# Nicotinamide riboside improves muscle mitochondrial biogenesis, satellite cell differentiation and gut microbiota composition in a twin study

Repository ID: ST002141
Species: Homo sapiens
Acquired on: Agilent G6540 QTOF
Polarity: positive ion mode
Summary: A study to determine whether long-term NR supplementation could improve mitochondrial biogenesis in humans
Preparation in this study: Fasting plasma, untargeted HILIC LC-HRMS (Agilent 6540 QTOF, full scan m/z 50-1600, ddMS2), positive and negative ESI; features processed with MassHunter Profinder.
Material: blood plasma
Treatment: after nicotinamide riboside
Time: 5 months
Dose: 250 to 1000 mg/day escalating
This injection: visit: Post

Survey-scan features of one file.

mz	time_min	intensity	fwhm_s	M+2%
312.326	8.05	4.6e2	5	-
157.133	8.05	4.1e2	27	-
364.335	8.07	5.3e2	4	-
104.071	8.08	8.4e2	10	-
203.064	8.08	5.4e2	50	-
385.352	8.09	4.2e2	5	-
350.326	8.10	8.0e2	49	-
497.423	8.10	4.0e2	11	-
218.976	8.12	1.2e3	4	-
171.005	8.12	5.1e2	5	-
308.295	8.12	5.0e2	10	-
64.016	8.14	1.4e3	6	-
318.877	8.15	2.0e3	4	-
448.834	8.15	1.3e3	6	-
84.959	8.15	1.2e3	10	-
323.931	8.15	9.2e2	13	-
385.902	8.15	7.4e2	5	-
152.949	8.15	6.8e2	7	-
427.890	8.15	6.6e2	5	-
142.097	8.15	6.4e2	10	-
474.834	8.15	6.4e2	4	-
336.318	8.15	6.1e2	5	-
578.793	8.15	5.8e2	3	-
552.792	8.15	4.5e2	2	-
620.776	8.15	4.2e2	2	-
359.902	8.16	1.4e3	5	-
282.905	8.16	1.4e3	7	-
344.876	8.16	9.6e2	6	-
516.822	8.16	8.8e2	4	-
384.405	8.16	3.8e2	6	-
235.000	8.17	1.4e3	29	-
386.863	8.17	1.0e3	4	-
307.914	8.17	5.5e2	11	-
391.860	8.17	4.7e2	3	-
245.915	8.18	4.3e2	13	-
218.979	8.19	8.5e2	10	-
155.118	8.19	4.6e2	6	-
126.989	8.19	4.2e2	9	-
312.326	8.20	4.3e2	10	-
239.148	8.20	3.9e2	12	-
123.085	8.21	7.6e2	10	-
364.958	8.21	4.8e2	10	-
350.892	8.23	4.9e2	11	-
226.159	8.24	7.0e2	5	-
380.334	8.25	6.0e2	7	-
658.508	8.25	4.4e2	21	-
243.287	8.26	5.9e2	30	-
211.003	8.26	4.3e2	6	-
225.131	8.26	4.1e2	18	-
193.973	8.27	8.7e2	24	-
311.314	8.27	4.4e2	6	-
271.918	8.28	5.6e2	14	-
279.158	8.28	4.3e2	12	-
271.915	8.29	6.3e2	6	-
272.232	8.30	4.3e2	9	-
157.134	8.31	5.2e2	4	-
242.221	8.31	4.0e2	5	-
199.131	8.32	9.1e2	7	-
227.174	8.33	7.9e2	23	-
395.356	8.33	7.4e2	7	-
226.179	8.33	5.0e2	20	-
322.286	8.33	4.4e2	15	-
413.265	8.33	4.3e2	16	-
111.055	8.33	4.1e2	15	-
266.220	8.33	4.0e2	6	-
386.863	8.33	3.8e2	4	-
316.320	8.34	6.2e2	4	-
210.161	8.34	4.0e2	22	-
152.946	8.35	7.0e2	28	-
364.341	8.36	9.8e2	15	-
284.297	8.36	6.1e2	7	-
123.056	8.37	5.6e2	4	-
181.169	8.37	4.1e2	9	-
112.039	8.37	3.9e2	7	-
336.321	8.38	5.3e2	13	-
600.467	8.38	4.7e2	25	-
271.915	8.38	4.1e2	7	-
157.132	8.38	4.1e2	9	-
151.094	8.39	1.2e3	4	-
208.134	8.39	6.0e2	20	-
378.979	8.40	1.2e3	4	-
503.956	8.40	8.4e2	4	-
514.905	8.40	4.2e2	3	-
483.408	8.41	6.1e2	9	-
476.953	8.41	6.1e2	2	-
211.003	8.41	4.4e2	21	-
229.199	8.42	6.3e2	9	-
103.049	8.42	6.0e2	6	-
272.229	8.42	5.5e2	5	-
340.349	8.42	3.8e2	9	-
384.347	8.45	8.9e2	24	-
395.354	8.45	4.6e2	7	-
151.035	8.45	3.9e2	30	-
380.337	8.46	6.5e2	12	-
266.219	8.46	3.7e2	5	-
308.295	8.47	5.2e2	12	-
394.352	8.49	1.4e3	24	-
218.982	8.50	9.5e2	22	-
540.445	8.51	4.5e2	5	-
225.132	8.52	6.1e2	10	-
90.935	8.52	4.6e2	12	-
147.053	8.52	3.8e2	6	-
428.336	8.53	6.2e2	18	-
271.916	8.54	5.5e2	7	-
123.054	8.54	5.0e2	3	-
312.325	8.54	4.1e2	6	-
157.169	8.54	4.0e2	7	-
177.957	8.56	9.7e2	2	-
276.195	8.56	9.0e2	3	-
143.118	8.56	6.0e2	20	-
316.320	8.56	5.4e2	18	-
439.380	8.56	5.3e2	12	-
614.483	8.56	4.9e2	32	-
336.323	8.57	5.0e2	4	-
289.291	8.57	4.0e2	5	-
229.197	8.58	4.9e2	9	-
284.294	8.59	8.3e2	27	-
195.185	8.59	7.0e2	7	-
166.122	8.59	4.0e2	23	-
323.930	8.59	3.7e2	4	-
425.364	8.60	4.1e2	13	-
239.082	8.60	4.1e2	14	-
226.159	8.61	5.5e2	16	-
114.056	8.61	4.4e2	5	-
266.223	8.61	3.8e2	8	-
279.160	8.62	5.6e2	8	-
168.014	8.62	3.9e2	7	-
675.677	8.63	4.7e2	13	-
226.179	8.64	4.8e2	7	-
211.089	8.64	3.7e2	7	-
571.462	8.64	3.7e2	9	-
284.297	8.65	6.9e2	7	-
210.160	8.65	5.3e2	2	-
261.960	8.65	5.0e2	10	-
193.142	8.66	9.2e2	23	-
123.084	8.66	8.4e2	14	-
225.130	8.66	5.2e2	8	-
137.070	8.66	4.5e2	24	-
422.326	8.67	3.9e2	7	-
308.293	8.68	7.1e2	7	-
90.935	8.68	4.4e2	29	-
322.286	8.69	4.3e2	35	-
468.390	8.70	7.8e2	26	-
395.168	8.70	4.0e2	17	-
336.324	8.71	6.5e2	7	-
380.335	8.71	5.6e2	9	-
226.161	8.71	5.2e2	5	-
157.169	8.71	4.9e2	9	-
136.931	8.74	5.8e2	9	-
103.050	8.74	4.1e2	20	-
527.436	8.75	3.9e2	25	-
129.103	8.76	5.6e2	18	-
109.076	8.77	1.3e3	5	-
136.112	8.77	8.2e2	4	-
151.035	8.77	6.5e2	7	-
225.131	8.77	5.5e2	14	-
239.150	8.78	4.9e2	4	-
172.956	8.79	4.8e2	9	-
312.363	8.81	5.1e2	17	-
584.471	8.81	5.0e2	12	-
211.002	8.81	4.6e2	3	-
234.956	8.81	3.8e2	6	-
227.176	8.82	6.8e2	4	-
384.402	8.82	4.7e2	29	-
139.049	8.82	3.9e2	23	-
408.368	8.83	7.5e2	25	-
540.447	8.83	6.3e2	22	-
275.935	8.83	4.0e2	4	-
214.917	8.83	4.0e2	12	-
512.416	8.84	5.6e2	7	-
312.359	8.84	4.2e2	6	-
119.089	8.85	1.4e3	9	-
336.321	8.86	6.6e2	9	-
199.129	8.86	5.5e2	4	-
483.408	8.87	4.2e2	9	-
251.185	8.87	3.7e2	8	-
384.405	8.88	6.1e2	6	-
243.288	8.88	5.0e2	17	-
145.985	8.89	4.9e2	24	-
111.091	8.89	4.1e2	13	-
193.930	8.90	4.4e2	6	-
136.932	8.91	5.8e2	10	-
439.380	8.92	5.4e2	10	-
308.294	8.94	4.4e2	13	-
193.973	8.95	5.1e2	13	-
229.199	8.95	4.6e2	29	-
358.367	8.95	4.3e2	23	-
273.251	8.95	4.1e2	16	-
218.984	8.96	7.4e2	8	-
409.372	8.96	4.8e2	9	-
395.166	8.96	4.6e2	5	-
157.132	8.97	4.2e2	5	-
125.107	8.98	1.7e3	43	-
272.234	8.98	4.8e2	5	-
413.266	8.98	4.3e2	19	-
212.144	8.99	6.2e2	31	-
124.039	8.99	4.3e2	17	-
393.293	8.99	4.2e2	10	-
123.055	9.00	4.3e2	21	-
600.470	9.00	3.8e2	9	-
